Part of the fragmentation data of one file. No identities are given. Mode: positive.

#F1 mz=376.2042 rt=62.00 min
359.200 [100]
376.204 [37]
